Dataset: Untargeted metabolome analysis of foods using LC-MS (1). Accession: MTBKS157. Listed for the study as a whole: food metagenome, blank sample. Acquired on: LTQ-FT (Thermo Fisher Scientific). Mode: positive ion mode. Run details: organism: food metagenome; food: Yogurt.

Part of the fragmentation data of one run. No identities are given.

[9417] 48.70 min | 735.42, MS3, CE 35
227.0335 6
326.2310 32
425.3400 13
453.2415 8
471.2704 14
491.2897 100
542.4304 15
570.3984 71
638.4954 4
717.4663 5

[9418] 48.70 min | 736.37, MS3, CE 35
227.0840 7
326.2208 27
327.2773 16
425.4393 8
426.3451 13
443.1346 3
471.2809 6
472.3563 9
491.2598 59
492.3898 100
542.3027 6
543.3577 13
552.1260 3
570.5079 37
571.3977 63
639.5289 5
718.4899 8

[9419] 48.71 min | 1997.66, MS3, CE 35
1768.8352 16
1833.5850 18
1881.2732 8
1883.2947 16
1913.5852 9
1939.8870 12
1942.3333 34
1952.6440 12
1959.8494 12
1965.5266 9
1966.9407 9
1970.6736 100
1978.5088 9
1980.0767 21
1983.2512 12
1984.0110 10
1985.2188 12
1987.2952 54
1991.2649 9
1992.3914 15
1993.6228 22
1994.8782 20

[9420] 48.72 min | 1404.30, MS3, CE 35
523.3865 7
688.5676 19
954.2671 100
1032.7729 11
1064.3640 34
1086.0527 13
1168.7864 30
1227.5553 42
1297.1538 39

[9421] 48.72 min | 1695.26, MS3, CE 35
1614.8182 48
1641.3724 26
1645.5851 100
1684.8625 37

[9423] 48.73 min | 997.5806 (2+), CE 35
730.4805 8
742.4301 8
843.4614 21
882.8096 57
898.6396 13
900.6123 10
930.4113 9
939.3064 100
1094.7797 22
1095.7117 8
1096.5306 8
1151.7880 34
1152.8146 15
1252.7749 16
1264.9229 12
1265.9390 8
1460.9979 26
1461.9479 18
1553.8925 26
1554.9686 16
1923.7209 14
1985.9308 8

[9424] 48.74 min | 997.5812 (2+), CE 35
441.3768 7
534.3761 8
730.4489 14
742.5208 5
843.5685 30
859.5535 6
882.5233 68
883.2327 6
898.6671 20
900.4095 19
930.3207 10
939.0680 100
939.8313 8
1094.7899 31
1096.6445 16
1151.8682 54
1252.8252 16
1264.8182 21
1460.9203 47
1553.8799 42
1589.9227 7
1984.6609 9

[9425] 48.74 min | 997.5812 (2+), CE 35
843.4658 19
859.7543 7
882.8191 56
883.5682 17
898.6154 11
900.4996 10
939.3434 100
940.1744 15
1094.7566 14
1095.7808 7
1096.5610 11
1151.7754 26
1152.8390 20
1252.8020 10
1253.8009 8
1264.7935 12
1461.0477 17
1461.9843 20
1553.9337 23
1554.8759 14
1993.1805 8
1995.4479 9

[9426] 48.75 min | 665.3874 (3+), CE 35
588.7785 7
626.5478 69
777.5117 9
882.6893 80
939.2089 100
1901.7743 5
1969.7302 8
1973.0800 4
1986.6727 7

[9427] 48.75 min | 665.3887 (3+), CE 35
588.6337 4
626.4009 62
777.4789 9
882.5623 65
939.0778 100
1901.7351 3
1927.8947 3
1939.2927 6
1956.0419 4
1970.8397 4
1981.5212 4
1989.2775 4
1992.2240 7

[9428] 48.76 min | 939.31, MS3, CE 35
672.6130 32
720.5331 31
728.1904 58
729.0326 37
776.2462 58
780.1674 25
789.3558 29
793.0231 25
801.1312 40
810.7477 46
840.3000 23
841.0721 29
848.4440 39
859.5768 21
874.3824 32
875.2365 20
882.9112 73
883.6592 20
901.4424 32
917.2836 100
925.0723 59
925.7210 70

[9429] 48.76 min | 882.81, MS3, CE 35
570.6360 13
598.7913 19
711.1450 13
731.9981 36
735.8929 20
744.5848 19
754.5231 19
756.5157 52
771.1942 15
775.7401 18
781.6299 12
784.3767 56
811.7951 12
818.2541 100
820.7471 15
826.3617 12
843.7985 15
848.7615 20
859.7244 15
860.3254 20
865.1298 17
868.6285 99

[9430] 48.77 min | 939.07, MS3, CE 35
615.9707 15
672.3037 19
719.4498 30
727.9266 32
729.0386 29
783.7159 28
784.5738 21
788.7003 19
792.3586 24
793.6118 24
824.6049 16
841.0235 32
857.6486 32
860.0729 16
864.9272 18
882.4191 29
889.7103 27
901.7762 16
916.1965 15
921.6539 18
925.0889 100
929.8865 16

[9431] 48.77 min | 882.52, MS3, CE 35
421.3525 13
553.6944 13
615.6353 18
625.5843 17
657.8807 13
690.5967 13
699.4821 16
719.6208 30
732.1496 22
744.6570 12
753.9200 38
755.6969 37
756.7269 15
776.6564 13
784.5046 100
797.5462 17
809.1013 13
818.0633 32
825.8630 64
860.1595 25
864.7567 37
868.5950 92

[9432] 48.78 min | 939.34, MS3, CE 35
355.3690 29
711.4712 29
719.5673 18
728.8957 45
777.4977 32
784.4352 20
788.8912 48
812.6179 27
817.7607 21
824.6581 26
825.9709 41
841.3244 29
843.4568 19
857.5261 45
865.0703 31
874.4239 64
882.8034 100
916.3648 19
917.4910 38
921.6854 41
924.9097 71
925.6302 97

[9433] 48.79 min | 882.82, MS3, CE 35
421.1848 24
615.5961 57
625.7156 37
699.5527 36
705.9540 46
711.9680 26
712.8058 28
719.8498 87
732.4944 75
744.5838 26
747.9185 64
754.1780 83
756.3809 40
763.0359 26
818.5853 52
825.5972 56
826.5202 26
833.3312 57
860.6785 58
865.0239 52
865.7151 32
868.9026 100

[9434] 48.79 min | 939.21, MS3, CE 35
672.5868 22
719.7202 13
728.5490 21
729.4087 29
735.8073 15
776.5607 20
784.5723 19
793.5921 16
817.1589 17
826.9523 12
841.2538 62
857.6447 29
858.5264 13
874.8176 19
882.4123 100
883.1671 22
916.5224 24
917.3846 13
921.7026 33
924.9666 68
925.7167 12
930.1944 15

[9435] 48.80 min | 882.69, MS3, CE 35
534.0924 18
616.4402 16
655.7753 18
663.2957 17
672.7442 40
727.7242 21
736.7001 21
744.5359 31
755.9899 28
775.6328 23
784.6174 29
817.9354 31
824.5156 29
825.9796 19
826.7076 26
843.1757 23
843.8161 21
859.9636 35
861.3303 27
865.0203 19
868.6586 100
873.7701 23

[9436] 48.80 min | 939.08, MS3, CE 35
630.8501 12
647.3322 11
672.4362 12
711.6262 19
728.9294 18
730.4457 16
761.3143 16
801.0993 15
810.5196 22
818.8596 14
825.9804 10
839.3719 11
840.9660 68
848.8300 19
857.4302 34
864.4731 15
874.4426 31
875.1292 18
882.5347 73
916.7791 25
921.5259 28
925.1169 100

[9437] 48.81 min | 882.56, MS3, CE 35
545.7478 15
683.5261 12
719.4731 22
720.4437 17
721.9733 17
730.5195 14
732.0645 61
744.5589 20
754.0134 20
760.6151 19
777.4121 14
784.5695 100
801.0684 31
818.1171 39
824.5089 18
826.0728 38
832.9272 17
834.0595 12
859.9195 57
860.6189 12
864.7238 34
868.5729 93

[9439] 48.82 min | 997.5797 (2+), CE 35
534.2375 7
730.3875 8
731.3951 6
843.4391 19
859.8756 8
882.7784 68
898.7361 15
899.7882 6
900.5142 10
939.3131 100
1094.7568 18
1095.8176 7
1096.6206 10
1151.7949 37
1152.8208 15
1252.7507 9
1264.8583 11
1265.8888 8
1460.9838 29
1462.0829 18
1553.8802 23
1555.0189 15

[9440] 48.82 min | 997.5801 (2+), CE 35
534.2511 8
730.6790 12
742.5748 6
825.9929 9
843.4772 28
859.6222 11
882.5308 62
898.6826 20
900.5585 15
930.1310 6
939.0399 100
939.7426 9
1094.7416 24
1096.5553 13
1151.7770 66
1252.8140 17
1264.9039 16
1460.9520 41
1553.8618 42
1898.7218 8
1948.9446 6
1985.3206 8

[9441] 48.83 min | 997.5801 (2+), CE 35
731.2611 9
843.4597 19
844.4225 9
859.8920 10
882.5513 32
883.2672 47
898.6996 9
900.5326 14
930.5739 9
939.3832 100
940.1926 14
1094.8448 16
1095.7810 11
1096.6675 10
1151.8099 29
1152.8568 18
1252.7808 12
1264.8621 10
1460.9896 23
1462.0343 19
1553.9417 22
1554.9380 20

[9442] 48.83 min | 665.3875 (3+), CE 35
588.7484 6
626.4808 66
627.7082 3
777.6522 11
882.6913 79
939.2433 100
1912.2850 5
1964.9558 3

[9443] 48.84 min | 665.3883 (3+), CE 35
588.6614 9
626.3975 68
777.5505 9
882.5601 83
883.5616 3
939.0135 100
939.8460 4
1832.8856 5
1936.8845 4
1940.0426 4
1962.8846 3
1976.6272 4
1977.4664 18

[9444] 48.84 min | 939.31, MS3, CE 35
566.5588 29
671.6350 63
672.4479 42
711.5844 36
719.5688 53
720.3970 59
781.6899 32
788.5058 80
810.8308 31
825.8518 39
841.2253 94
843.7712 27
848.7220 45
857.5643 50
858.3757 46
865.8676 37
874.0265 43
882.6900 100
917.5134 28
921.6233 75
924.9672 63
925.6774 81

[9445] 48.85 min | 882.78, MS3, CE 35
410.3561 40
582.6721 58
668.5251 31
711.2299 32
714.5208 32
719.0939 48
732.0873 38
744.5038 33
754.0470 54
756.0737 58
762.4782 34
775.5713 43
784.9509 100
811.5798 58
818.3147 99
823.9759 31
825.5200 31
826.5795 97
833.1885 66
860.5074 48
864.7738 37
868.7332 99

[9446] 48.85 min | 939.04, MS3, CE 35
672.4092 20
719.4568 37
729.0368 23
744.6589 20
776.7539 16
784.4080 29
788.4677 15
810.5383 34
826.0598 17
840.9893 46
848.7137 37
857.3174 24
859.9216 20
868.1924 27
874.6334 40
882.6047 37
889.6071 16
901.5793 17
917.1639 34
921.5233 51
925.0408 100
929.9739 15

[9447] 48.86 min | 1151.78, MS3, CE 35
410.3939 9
441.4672 12
595.4818 9
625.4259 10
666.6561 24
729.3037 14
742.4178 11
876.2999 22
881.7052 22
898.7378 16
904.7479 9
921.5449 20
939.8359 16
989.5786 18
997.7684 18
1006.6860 47
1017.5586 16
1034.8505 38
1052.8752 100
1116.5500 12
1133.9111 77
1134.8994 35

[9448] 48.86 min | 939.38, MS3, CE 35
672.6301 23
720.6257 23
727.8940 21
776.9106 33
793.4299 48
811.0917 26
812.4867 33
817.0712 23
824.6584 25
826.1202 39
841.0057 93
848.6926 26
857.5229 34
858.3483 35
874.1804 30
874.9688 45
882.6042 59
902.7455 23
908.2510 25
916.8045 62
921.6459 27
925.2664 100

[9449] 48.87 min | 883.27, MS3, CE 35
541.6921 14
672.8426 9
678.1611 8
711.5270 18
728.2640 25
732.0997 18
737.3817 17
747.8510 23
756.2786 21
769.6491 24
777.5184 13
784.3810 29
785.6353 8
792.5867 28
812.1644 15
818.1826 21
826.1115 11
826.7844 8
843.9156 9
860.0656 10
868.6462 100
869.5595 10

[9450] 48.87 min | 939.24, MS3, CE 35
534.4631 22
728.5093 46
770.6761 25
776.7878 23
779.8327 22
784.5982 43
793.0829 22
796.6942 22
801.1643 20
803.9713 22
811.0376 35
812.4590 40
833.7947 25
841.0602 34
857.3765 54
874.3737 37
882.5296 88
883.2872 49
895.6352 21
921.5792 44
925.1464 100
930.1911 37

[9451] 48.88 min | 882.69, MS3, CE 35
615.6340 13
658.7340 8
668.6069 9
672.6066 14
711.3203 18
719.3957 15
727.9720 16
730.5464 9
732.1710 25
735.4586 8
744.3918 22
756.2181 13
777.7365 15
784.5967 26
801.0386 13
804.4019 16
817.5587 8
818.2264 22
825.9929 23
843.3411 8
864.9265 29
868.6493 100

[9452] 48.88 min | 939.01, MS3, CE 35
534.3552 13
563.4213 14
607.4680 15
625.4723 16
672.5605 19
719.4955 13
727.7887 19
788.6337 30
810.5076 13
817.4985 17
818.7234 15
824.7271 15
825.9041 20
841.0637 30
857.6111 46
864.9462 13
865.7634 18
874.6152 25
875.2266 19
882.5913 100
921.5439 17
925.0474 85

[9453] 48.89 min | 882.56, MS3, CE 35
663.2042 11
672.5787 18
712.8032 13
731.9532 18
744.4796 35
760.7507 18
781.5051 11
784.4490 30
787.2016 11
788.4199 12
801.0671 19
805.5626 17
818.1264 61
824.4538 38
826.0670 33
833.0178 15
834.2997 13
859.7031 22
860.6689 11
864.9841 21
868.5536 100
873.6936 27

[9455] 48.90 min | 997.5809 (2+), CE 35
534.3510 7
730.3842 9
742.4253 9
843.4126 22
859.7805 9
882.7556 71
898.6692 15
900.5884 13
925.3400 10
939.3364 100
1094.8031 24
1095.8317 8
1096.5708 13
1151.7584 47
1152.7944 18
1252.7698 12
1264.8044 13
1461.0059 32
1462.0155 14
1553.9171 28
1554.8320 16
1994.4109 11

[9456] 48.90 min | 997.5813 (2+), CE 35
441.3085 5
534.2997 7
730.4088 7
742.4067 7
843.4542 26
859.5106 8
873.7634 8
882.5295 67
898.6986 17
900.4286 13
925.1147 6
930.4266 6
939.2108 100
1094.7266 23
1096.6261 12
1151.7673 53
1252.8035 19
1264.7832 16
1460.9877 37
1553.8763 35
1589.9567 6
1983.9799 7

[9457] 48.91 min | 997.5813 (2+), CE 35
843.4681 22
859.8129 9
882.7847 62
883.6561 11
898.8456 10
900.5825 11
939.3307 100
940.1172 18
1094.7101 19
1095.7159 10
1096.5619 13
1151.8131 39
1152.8337 21
1252.8101 12
1461.0371 22
1461.9790 15
1553.9192 24
1554.9496 18
1972.6292 10
1984.5198 13
1988.9547 17
1994.0006 10

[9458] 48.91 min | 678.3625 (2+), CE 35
326.1805 3
491.3053 17
546.4697 7
550.3735 11
581.9144 7
595.9312 100
621.4391 29
735.4136 20
806.4064 10
865.5774 46
1091.7664 14
1190.7727 4

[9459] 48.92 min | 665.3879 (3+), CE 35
588.7385 8
626.4943 68
777.4547 8
778.1057 3
882.7009 78
939.1967 100
1934.1793 4
1993.3746 10

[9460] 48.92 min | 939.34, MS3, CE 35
715.1830 23
719.6997 28
729.1251 30
730.0148 15
761.3561 21
784.5330 35
804.1485 15
810.6555 25
812.4368 32
825.9048 28
834.1987 15
841.0652 27
843.7250 18
848.6518 17
857.6693 32
858.5576 17
874.4064 64
875.2773 31
882.8390 54
917.0060 30
921.6230 40
925.2966 100

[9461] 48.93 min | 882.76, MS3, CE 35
523.4447 12
552.1364 11
590.0814 19
658.2531 14
720.0223 13
731.6626 15
744.3784 23
748.1171 14
754.5251 26
771.0578 16
776.2169 28
792.6264 27
798.4876 16
818.8647 19
824.4850 32
825.8380 26
827.1667 16
832.6298 21
844.7275 15
860.6745 23
865.6129 12
868.7885 100

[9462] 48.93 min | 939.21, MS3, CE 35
719.6153 27
727.7987 30
728.9523 34
738.6472 24
779.9292 17
788.9330 22
810.5787 22
824.6551 29
826.0272 41
834.0902 26
840.8867 43
848.7021 24
857.6141 100
862.1961 24
868.1734 24
881.6089 24
882.5637 44
889.5133 23
901.5701 17
916.8327 38
921.7130 31
925.1736 69

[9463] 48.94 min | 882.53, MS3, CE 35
277.1399 15
478.3566 18
682.3591 23
704.5152 15
718.0555 17
719.6309 19
731.9616 71
753.7137 23
756.1982 16
767.0709 18
768.6518 16
777.6459 24
784.6257 59
809.1168 28
818.2015 90
818.8148 21
825.9358 40
848.9354 26
859.3918 20
860.3472 22
865.7996 15
868.6280 100

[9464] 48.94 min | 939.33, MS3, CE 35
534.1675 19
668.6165 16
673.0551 19
712.1111 13
730.3292 15
739.8218 17
784.6158 16
812.7240 28
817.4100 19
832.0840 14
841.2775 52
848.7258 20
857.5294 54
858.4788 15
860.4202 24
862.5578 14
868.3207 16
874.8512 25
882.7105 48
917.7238 16
921.6155 29
925.3325 100

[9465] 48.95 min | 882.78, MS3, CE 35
436.2217 17
549.4586 22
615.9690 28
672.6043 30
711.5240 32
719.6257 24
724.0083 27
728.0541 26
732.0718 39
741.9310 33
753.9998 18
761.9979 17
769.6944 22
782.8264 18
784.9459 62
801.3626 27
818.5024 47
824.7261 21
826.2522 35
827.1215 22
841.5007 29
868.8001 100

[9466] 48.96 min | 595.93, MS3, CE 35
227.0948 5
245.0663 9
295.1510 9
326.0518 4
394.1764 9
437.2011 12
465.2755 12
471.3420 3
473.1746 4
473.8640 8
482.3608 5
510.9979 8
511.9318 9
522.4244 37
532.5446 4
542.3634 6
546.4045 38
547.4406 7
550.4778 7
560.3762 21
581.9280 100
586.8050 8

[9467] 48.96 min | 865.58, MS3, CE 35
820.6390 3
837.5749 100
847.5944 3
848.6381 6

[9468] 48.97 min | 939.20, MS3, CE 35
668.6072 18
711.5909 26
719.6015 15
728.0042 24
729.3185 26
737.1430 13
776.5624 23
779.6274 17
788.8182 12
793.5652 20
817.1853 19
824.6978 22
825.8249 21
826.9659 19
841.3029 33
874.9612 48
882.5324 100
908.3497 11
916.5305 26
921.4235 21
925.0721 58
925.8828 12

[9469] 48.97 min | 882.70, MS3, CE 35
615.3970 29
671.5031 28
672.7132 35
727.7233 29
730.1159 27
732.1306 64
735.9335 22
754.0257 22
756.2938 47
761.1066 23
770.9590 24
777.5002 40
784.4035 43
811.4735 26
817.8942 100
826.0053 39
848.1533 23
859.9711 28
864.6358 44
868.4959 88
869.1912 30
873.7433 51

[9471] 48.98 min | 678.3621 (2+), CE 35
491.3759 19
546.4019 5
550.4964 12
581.9217 8
595.8431 100
596.6033 8
621.4395 29
735.3976 24
806.4326 10
865.5383 51
1091.6543 13
1190.7238 3

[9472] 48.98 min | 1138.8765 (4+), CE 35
640.5040 7
1080.7395 24
1101.4924 23
1105.9907 8
1212.0239 4
1255.9139 16
1304.8533 100
1312.7766 4
1859.4921 10
1921.4690 4
1923.5433 6
1967.6145 5
1971.9789 9
1974.0012 6
1976.8586 14
1978.6730 9
1980.7867 9
1985.3655 9
1994.6332 9
1995.4197 9
1996.4308 14
1999.3058 5

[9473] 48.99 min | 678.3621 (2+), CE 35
491.2897 16
492.3075 4
546.5214 5
550.3450 9
582.1434 7
596.0672 100
621.4266 22
622.5734 6
735.3918 17
736.5233 6
806.4332 6
807.4747 3
865.5278 31
866.5874 12
1091.6423 8
1092.6702 4

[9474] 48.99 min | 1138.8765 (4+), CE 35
640.4918 7
1076.8091 4
1080.9802 23
1101.5725 28
1106.1488 17
1212.3030 10
1256.0339 19
1305.0242 100
1312.8083 4
1932.0436 3
1953.3678 4
1966.3495 3
1970.5228 3
1984.5677 3
1996.7738 8

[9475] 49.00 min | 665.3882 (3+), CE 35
588.6269 7
626.3633 62
627.3552 4
777.5250 11
882.5612 72
939.0605 100
1961.9348 3
1978.1974 12
1985.6019 11

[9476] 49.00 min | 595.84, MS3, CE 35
245.1717 11
295.1317 6
326.2349 4
394.0070 8
465.0725 14
472.9517 7
473.8720 12
482.6744 6
496.9750 5
510.9637 12
511.8564 8
522.4340 31
532.8051 4
542.4427 5
546.4252 33
547.3738 9
550.4363 9
560.4476 20
570.3693 8
581.9942 100
583.6448 4
586.9210 12

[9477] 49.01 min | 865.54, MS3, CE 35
621.4380 3
837.6122 100
848.5351 5

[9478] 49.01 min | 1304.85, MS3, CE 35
360.9882 16
713.6069 49
859.9866 100
1202.6284 69
1205.7507 32
1268.0664 22
1278.3907 87

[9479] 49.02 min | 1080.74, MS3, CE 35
546.6278 17
868.0776 20
938.9008 28
943.8016 100

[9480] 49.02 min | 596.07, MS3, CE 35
245.0447 7
295.1332 5
326.1968 4
394.1732 6
437.2617 9
438.3396 6
465.2094 8
472.5530 4
473.7289 6
511.0380 6
511.8278 5
512.4672 4
522.5347 34
532.5581 4
546.5886 35
560.6094 24
582.1187 100
586.8438 6

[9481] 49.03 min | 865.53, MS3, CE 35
593.4719 3
621.4200 6
837.6081 100
848.6273 4

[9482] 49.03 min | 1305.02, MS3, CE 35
815.0414 7
930.8638 8
955.3695 9
1022.1111 8
1059.0562 9
1158.0837 12
1183.8195 10
1200.4896 28
1202.9150 11
1206.8878 9
1220.4427 7
1228.6345 8
1234.3214 16
1245.7341 10
1246.6558 10
1250.1514 18
1255.9604 100
1256.6636 11
1259.9856 10
1261.3591 30
1267.4797 16
1289.8633 21

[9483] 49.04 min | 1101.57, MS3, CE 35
392.4603 5
565.4825 4
573.2290 8
619.2440 7
628.1730 6
645.6204 18
673.8777 4
787.6261 19
857.5295 20
858.1803 9
905.6249 4
914.0061 8
982.0035 13
1016.8047 5
1032.1890 92
1060.6804 4
1064.7156 100
1068.7500 4
1077.8048 45
1080.6664 14
